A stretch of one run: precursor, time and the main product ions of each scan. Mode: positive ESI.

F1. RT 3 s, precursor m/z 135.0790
high (> 50 %) | 93.0448; 94.0526; 135.0791
mid (10–50 %) | 84.0319

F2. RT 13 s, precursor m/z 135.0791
high (> 50 %) | 93.0448; 94.0527; 135.0792
mid (10–50 %) | 84.0320

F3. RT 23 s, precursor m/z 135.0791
high (> 50 %) | 93.0449; 94.0527; 135.0792
mid (10–50 %) | 84.0320

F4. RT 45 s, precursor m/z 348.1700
high (> 50 %) | 151.0755
mid (10–50 %) | 85.0286; 215.0588
low (≤ 10 %) | 169.0501; 233.0693

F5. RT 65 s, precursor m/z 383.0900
high (> 50 %) | 225.1102; 383.0929
mid (10–50 %) | 181.0836; 185.0422; 220.0712; 221.0786
low (≤ 10 %) | 140.0685; 221.0425; 225.0887; 250.1182

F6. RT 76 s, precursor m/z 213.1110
high (> 50 %) | 169.0861; 195.1015; 213.1099
mid (10–50 %) | 93.0701; 107.0856; 109.0649; 111.0805; 121.1012; 123.0804; 131.0857; 135.0805; 149.0963; 151.0756; 153.0912; 177.0911
low (≤ 10 %) | 84.9598; 88.0758; 125.0598

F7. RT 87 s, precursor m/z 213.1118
high (> 50 %) | 153.0912; 169.0861; 195.1016; 213.1100
mid (10–50 %) | 93.0700; 95.0856; 107.0857; 109.0648; 111.0806; 121.1013; 123.0805; 125.0963; 131.0858; 135.0805; 149.0963; 151.0757; 167.1070; 177.0912

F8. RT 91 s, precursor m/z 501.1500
high (> 50 %) | 137.0598; 140.0682
low (≤ 10 %) | 138.0632; 299.1453; 317.0829

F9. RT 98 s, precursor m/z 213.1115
high (> 50 %) | 107.0491; 135.0805; 140.0468; 153.0911; 155.0703; 163.0392; 195.1015; 213.1101
mid (10–50 %) | 85.0650; 93.0700; 95.0492; 95.0856; 99.0441; 107.0856; 109.0649; 149.0961; 167.0704; 177.0911

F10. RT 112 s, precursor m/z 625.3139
high (> 50 %) | 625.3145
mid (10–50 %) | 323.1466; 325.1613
low (≤ 10 %) | 50.9953; 84.0811; 175.9518; 200.8294; 251.1253; 260.1175; 273.7925; 339.1409; 361.0109; 508.2741; 509.4886; 607.3098

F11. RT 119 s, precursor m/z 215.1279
high (> 50 %) | 81.0702; 95.0857; 127.1119; 133.1013; 151.1121; 155.1069; 179.0708; 179.1068; 197.1175; 215.1259
mid (10–50 %) | 71.0496; 109.0650; 109.1014; 111.0806; 119.0857; 123.0807; 137.0963; 151.0757

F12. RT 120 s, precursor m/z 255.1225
high (> 50 %) | 219.1020; 237.1124; 255.1207
mid (10–50 %) | 95.0491; 99.0442; 107.0856; 109.0649; 111.0806; 135.0442; 147.1170; 149.0963; 158.9967; 159.0807; 167.0708; 177.0073; 177.0911; 191.1069; 237.1480

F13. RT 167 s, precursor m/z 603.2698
high (> 50 %) | 245.0698; 263.0802; 415.1644
mid (10–50 %) | 227.0590
low (≤ 10 %) | 416.1676

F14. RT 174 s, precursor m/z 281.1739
high (> 50 %) | 281.1716
mid (10–50 %) | 99.0441; 183.1017; 263.1632
low (≤ 10 %) | 71.0494; 81.0700; 95.0491; 95.0855; 107.0856; 109.0648; 111.0805; 123.0805; 125.0599; 135.0804; 137.0961; 165.0912; 205.1223; 245.1540

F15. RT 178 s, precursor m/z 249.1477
high (> 50 %) | 249.1462
mid (10–50 %) | 131.0856; 145.1012; 171.1168; 173.0962; 191.1065; 231.1380
low (≤ 10 %) | 99.0440; 105.0699; 109.0648; 119.0854; 121.1011; 123.0805; 143.0857; 161.0961; 185.1326; 189.1275; 213.1277

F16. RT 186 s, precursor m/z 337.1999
high (> 50 %) | 337.1980
low (≤ 10 %) | 81.0702; 85.0649; 93.0700; 95.0492; 95.0856; 99.0441; 107.0855; 109.0648; 111.0806; 119.0858; 123.0804; 125.0960; 133.1009; 135.0804; 149.0960; 301.1786; 319.1891

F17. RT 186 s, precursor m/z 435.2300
high (> 50 %) | 435.2260
mid (10–50 %) | 99.0441
low (≤ 10 %) | 81.0700; 93.0699; 95.0855; 107.0856; 109.0650; 111.0804; 121.1010; 123.0805; 125.0960; 135.0804; 151.0754; 153.0914; 167.0695; 177.0543; 209.0805; 417.2637

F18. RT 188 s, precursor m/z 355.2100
high (> 50 %) | 95.0855; 99.0441; 107.0856; 109.0649; 111.0803; 119.0857; 123.0804; 125.0599; 125.0961; 127.0754; 135.0803; 153.0910; 167.1069; 355.2100
mid (10–50 %) | 93.0700; 97.0649; 137.0962; 149.0963

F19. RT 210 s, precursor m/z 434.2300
high (> 50 %) | 213.1122
mid (10–50 %) | 83.0870; 111.0805; 123.0804; 175.0967; 187.0966; 227.1278; 231.1226; 243.1225; 399.2013
low (≤ 10 %) | 81.0714; 95.0868; 125.0961; 141.0910; 151.0754; 157.0860; 214.1158; 245.1383

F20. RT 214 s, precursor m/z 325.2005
high (> 50 %) | 81.0701; 93.0699; 95.0856; 97.0648; 99.0441; 107.0856; 109.0649; 109.1013; 121.0648; 123.0805; 125.0961; 135.0805; 137.0962; 147.1168; 153.0911; 289.1794; 307.1898; 325.1960

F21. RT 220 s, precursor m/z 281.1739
high (> 50 %) | 71.0495; 81.0701; 95.0856; 99.0440; 107.0855; 123.0805; 263.1641; 281.1725
mid (10–50 %) | 93.0701; 95.0492; 109.0649; 109.1012; 111.0803; 125.0961; 127.1118; 135.0804; 137.0960; 245.1535

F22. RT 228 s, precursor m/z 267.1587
high (> 50 %) | 267.1564
mid (10–50 %) | 81.0701; 85.0649; 93.0699; 95.0856; 99.0440; 107.0857; 109.0649; 119.0857; 121.1012; 123.0805; 147.1170; 149.0960; 191.1069; 209.1173; 231.1382; 249.1479; 249.1843

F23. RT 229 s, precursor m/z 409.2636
high (> 50 %) | 99.0441; 125.0961; 369.1950; 409.2575
mid (10–50 %) | 81.0701; 93.0698; 95.0856; 107.0856; 109.0647; 109.1013; 123.0804; 149.0963; 163.1119; 165.0911; 183.1013; 205.1225; 223.1327; 391.2512

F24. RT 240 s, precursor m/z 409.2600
high (> 50 %) | 409.2568
mid (10–50 %) | 81.0701; 83.0494; 93.0701; 95.0856; 97.0647; 99.0441; 107.0856; 109.0647; 121.1012; 123.0803; 125.0962; 127.1117; 137.0960; 149.0964; 155.1067; 163.1117; 205.1225

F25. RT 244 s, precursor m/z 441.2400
high (> 50 %) | 441.2465
mid (10–50 %) | 107.0856; 125.0962
low (≤ 10 %) | 81.0701; 83.0856; 93.0701; 95.0493; 95.0856; 97.0649; 97.1012; 99.0441; 109.0648; 109.1013; 121.1011; 123.0807; 133.1013; 149.0959; 161.0962

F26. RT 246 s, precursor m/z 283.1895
high (> 50 %) | 81.0701; 95.0855; 99.0804; 247.1696; 265.1795; 283.1882
mid (10–50 %) | 67.0546; 71.0859; 93.0699; 99.0442; 107.0856; 109.1013; 121.1011; 123.0804; 141.0911; 149.0963; 163.1119; 219.1745

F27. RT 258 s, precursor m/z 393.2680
high (> 50 %) | 83.0494; 85.0649; 93.0700; 95.0856; 99.0442; 107.0856; 109.0649; 109.1014; 121.1013; 123.0805; 125.0961; 127.1117; 149.0964; 163.1118; 393.2644
mid (10–50 %) | 81.0702; 133.1012; 149.0237

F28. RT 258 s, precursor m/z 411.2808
high (> 50 %) | 81.0701; 93.0700; 95.0856; 99.0441; 107.0855; 121.1013; 125.0962; 163.1118
mid (10–50 %) | 71.0495; 109.0648; 109.1012; 111.0803; 119.0855; 123.0804; 127.1117; 133.1012; 149.0961; 223.1326

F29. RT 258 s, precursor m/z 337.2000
high (> 50 %) | 337.1979
mid (10–50 %) | 81.0701; 93.0701; 95.0856; 99.0806; 107.0856; 109.1011; 111.0805; 121.1012; 123.0805; 125.0959; 133.1013; 147.1170; 149.0962; 151.1120; 291.1947; 301.1793; 319.1898

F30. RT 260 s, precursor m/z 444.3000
high (> 50 %) | 59.0497; 81.0702; 93.0699; 95.0857; 99.0442; 107.0857; 109.0649; 109.1014; 111.0804; 121.1013; 125.0961; 163.1119; 181.1223; 221.1539
mid (10–50 %) | 85.0649; 95.0493; 119.0856; 149.0964

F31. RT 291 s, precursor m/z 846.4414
high (> 50 %) | 119.0855
mid (10–50 %) | 135.0804; 415.2116
low (≤ 10 %) | 107.0855; 281.1377

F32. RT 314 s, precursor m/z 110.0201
high (> 50 %) | 87.0042
mid (10–50 %) | 96.0094
low (≤ 10 %) | 77.9989

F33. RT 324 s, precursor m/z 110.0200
high (> 50 %) | 87.0042
mid (10–50 %) | 96.0094
low (≤ 10 %) | 77.9990

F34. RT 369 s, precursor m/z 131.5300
high (> 50 %) | 88.0044; 97.0096
mid (10–50 %) | 89.0020; 98.0073; 115.9641
low (≤ 10 %) | 87.0042; 100.0141; 106.0148; 111.0203; 116.9722

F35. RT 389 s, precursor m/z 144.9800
high (> 50 %) | 121.9661
mid (10–50 %) | 62.9295; 103.9556
low (≤ 10 %) | 144.9821

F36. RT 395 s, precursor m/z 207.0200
high (> 50 %) | 115.9641
mid (10–50 %) | 73.0651; 133.9747; 137.0820; 166.9859; 184.0021
low (≤ 10 %) | 116.9719; 148.0871; 149.0963; 156.9906; 163.0983; 164.0931; 165.1135; 165.9909; 179.0928

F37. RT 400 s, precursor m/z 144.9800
high (> 50 %) | 121.9661
mid (10–50 %) | 62.9295; 103.9556
low (≤ 10 %) | 144.9822

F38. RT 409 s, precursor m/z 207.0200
high (> 50 %) | 115.9641
mid (10–50 %) | 133.9745; 137.0825; 165.9910; 166.9863; 184.0014
low (≤ 10 %) | 73.0650; 122.0712; 149.0969; 156.9907; 165.1139

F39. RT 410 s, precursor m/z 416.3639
high (> 50 %) | 151.0755; 416.3649
mid (10–50 %) | 150.0678; 191.1067
low (≤ 10 %) | 122.0727; 152.0812; 177.0908

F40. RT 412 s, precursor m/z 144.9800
high (> 50 %) | 121.9661
mid (10–50 %) | 62.9295; 103.9556
low (≤ 10 %) | 144.9822

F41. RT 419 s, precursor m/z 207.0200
high (> 50 %) | 115.9641
mid (10–50 %) | 133.9746; 156.9908; 166.9860; 184.0013
low (≤ 10 %) | 73.0651; 137.0823; 165.1139; 165.9914

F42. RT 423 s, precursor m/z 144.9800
high (> 50 %) | 121.9661
mid (10–50 %) | 62.9295; 103.9556
low (≤ 10 %) | 144.9821

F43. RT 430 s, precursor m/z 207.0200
high (> 50 %) | 115.9642
mid (10–50 %) | 133.9747; 137.0824; 156.9910; 165.9914; 166.9863; 184.0014
low (≤ 10 %) | 165.1138

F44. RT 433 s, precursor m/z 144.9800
high (> 50 %) | 121.9662
mid (10–50 %) | 62.9295; 103.9556
low (≤ 10 %) | 144.9822

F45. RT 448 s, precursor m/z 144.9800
high (> 50 %) | 121.9662
mid (10–50 %) | 62.9295; 103.9556
low (≤ 10 %) | 144.9822

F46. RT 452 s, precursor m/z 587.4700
high (> 50 %) | 233.1149
mid (10–50 %) | 587.4634

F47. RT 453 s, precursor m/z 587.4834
high (> 50 %) | 233.1149

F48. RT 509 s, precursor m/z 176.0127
high (> 50 %) | 125.0026; 128.9508; 146.9614
mid (10–50 %) | 55.9349; 97.0077; 106.9920; 125.9610; 135.9453; 153.9560; 158.0030; 176.0134
low (≤ 10 %) | 88.9685; 107.9504; 114.9716; 151.9380; 158.9611

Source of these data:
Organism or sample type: Homo sapiens
Mass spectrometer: Q Exactive
This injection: method: C18 positive ESI, Q Exactive; material: nasal cavity; clinical group: healthy; extract: ethanol-water (9:1)
Study: Amerindians UrbanizationGradient
